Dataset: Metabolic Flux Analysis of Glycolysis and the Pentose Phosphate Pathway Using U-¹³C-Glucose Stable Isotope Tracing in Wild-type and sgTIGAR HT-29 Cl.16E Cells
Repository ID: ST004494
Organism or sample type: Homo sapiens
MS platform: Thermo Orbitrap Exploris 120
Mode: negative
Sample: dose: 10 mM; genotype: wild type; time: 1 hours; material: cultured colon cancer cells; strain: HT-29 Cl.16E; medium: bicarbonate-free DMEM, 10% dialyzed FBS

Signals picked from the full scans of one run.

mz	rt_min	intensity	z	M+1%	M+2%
197.1547	0.44	1.0e6	1	17	-
285.1343	0.44	4.2e5	-	-	-
94.0047	0.44	3.3e5	-	-	-
694.4662	0.44	3.1e5	-	-	-
287.1427	0.44	2.0e5	-	-	-
185.1547	0.45	1.8e6	1	13	-
225.0720	0.45	4.2e5	-	-	-
328.1191	0.45	4.1e5	1	23	-
314.1034	0.45	2.9e5	-	-	-
586.9441	0.45	2.6e5	-	-	-
267.1966	0.45	2.2e5	-	-	-
263.1653	0.45	1.9e5	-	-	-
720.4461	0.45	1.9e5	-	-	-
351.1340	0.45	1.9e5	-	-	-
706.4301	0.45	9.3e5	-	-	-
311.2228	0.45	8.5e5	-	-	-
354.1087	0.45	2.9e5	-	-	-
224.1656	0.45	2.8e5	-	-	-
656.3572	0.45	2.6e5	1	33	-
249.1496	0.45	7.0e5	1	17	-
167.0615	0.45	4.4e5	-	-	-
241.1809	0.45	3.6e5	-	-	-
313.1810	0.45	2.1e5	-	-	-
245.1396	0.45	2.0e5	-	-	-
226.1449	0.45	1.9e5	-	-	-
243.1601	0.45	1.9e5	-	-	-
84.9907	0.46	5.3e5	-	-	-
168.9894	0.46	1.5e6	-	-	-
277.1445	0.46	9.7e5	1	17	-
230.9969	0.46	7.8e5	-	-	-
680.4143	0.46	5.6e5	1	37	-
606.3414	0.46	4.8e5	-	-	-
257.2122	0.46	2.2e5	-	-	-
632.3931	0.46	1.9e5	-	-	-
353.0489	0.47	1.8e6	1	20	5
251.1653	0.47	8.7e5	1	24	-
201.0227	0.47	3.6e5	-	-	-
654.3412	0.47	2.8e5	-	-	-
315.1966	0.47	2.4e5	-	-	-
241.0731	0.47	1.5e6	1	14	-
313.2385	0.47	6.3e5	-	-	-
761.5818	0.47	6.1e5	-	-	-
759.5657	0.47	5.3e5	1	38	-
630.3415	0.47	4.3e5	1	38	-
183.1390	0.47	3.7e5	-	-	-
283.1340	0.47	3.5e5	1	30	-
591.3414	0.47	2.2e5	-	-	-
273.1272	0.48	1.8e6	2	23	-
93.0094	0.48	1.2e6	-	-	-
162.9824	0.48	1.2e6	-	-	-
227.1653	0.48	4.0e5	-	-	-
253.1234	0.48	4.0e5	1	20	61
632.3575	0.48	2.1e5	-	-	-
349.2020	0.48	2.1e5	-	-	-
469.3646	0.48	1.9e5	-	-	-
295.1340	0.48	9.5e5	-	-	-
733.5502	0.48	2.7e5	-	-	-
594.3413	0.48	2.6e5	-	-	-
215.0020	0.49	1.8e6	1	8	-
221.1547	0.49	1.4e6	1	15	-
378.1533	0.49	3.9e5	-	-	-
762.5847	0.49	3.3e5	-	-	-
135.0452	0.49	3.2e5	-	-	-
220.1468	0.49	2.4e5	-	-	-
168.9894	0.49	1.6e6	1	5	-
283.1915	0.49	7.0e5	1	17	-
309.1706	0.49	4.8e5	-	-	-
169.1234	0.49	4.8e5	-	-	-
628.3254	0.49	2.7e5	-	-	-
582.3418	0.49	1.3e6	1	29	-
243.1966	0.49	4.1e5	-	-	-
375.1788	0.49	2.9e5	-	-	-
534.3200	0.49	2.9e5	-	-	-
547.2617	0.49	2.0e5	-	-	-
296.1373	0.49	1.9e5	-	-	-
98.9490	0.49	1.9e5	-	-	-
239.1264	0.50	1.5e6	1	10	-
225.0076	0.50	4.7e5	-	-	-
281.1758	0.50	4.6e5	1	22	-
154.9474	0.50	2.3e5	-	-	-
146.9660	0.50	1.4e6	-	-	-
237.1860	0.50	5.2e5	1	21	-
315.2541	0.50	4.6e5	1	20	-
611.3313	0.50	1.9e5	-	-	-
554.3095	0.51	7.2e5	1	31	-
213.1496	0.51	5.8e5	-	-	-
281.1184	0.51	3.8e5	-	-	-
373.1040	0.51	3.2e5	-	-	-
634.2762	0.51	2.6e5	-	-	-
153.8686	0.51	1.9e5	-	-	-
167.0201	0.51	1.8e5	-	-	-
159.0564	0.52	7.6e5	-	-	-
172.0404	0.52	6.1e5	-	-	-
414.2133	0.52	4.4e5	-	-	-
72.9931	0.52	3.9e5	-	-	-
145.0408	0.52	2.6e5	-	-	-
588.2920	0.52	2.3e5	-	-	-
637.2507	0.52	1.8e5	-	-	-
269.1395	0.52	1.7e6	1	16	-
121.0408	0.52	3.3e5	-	-	-
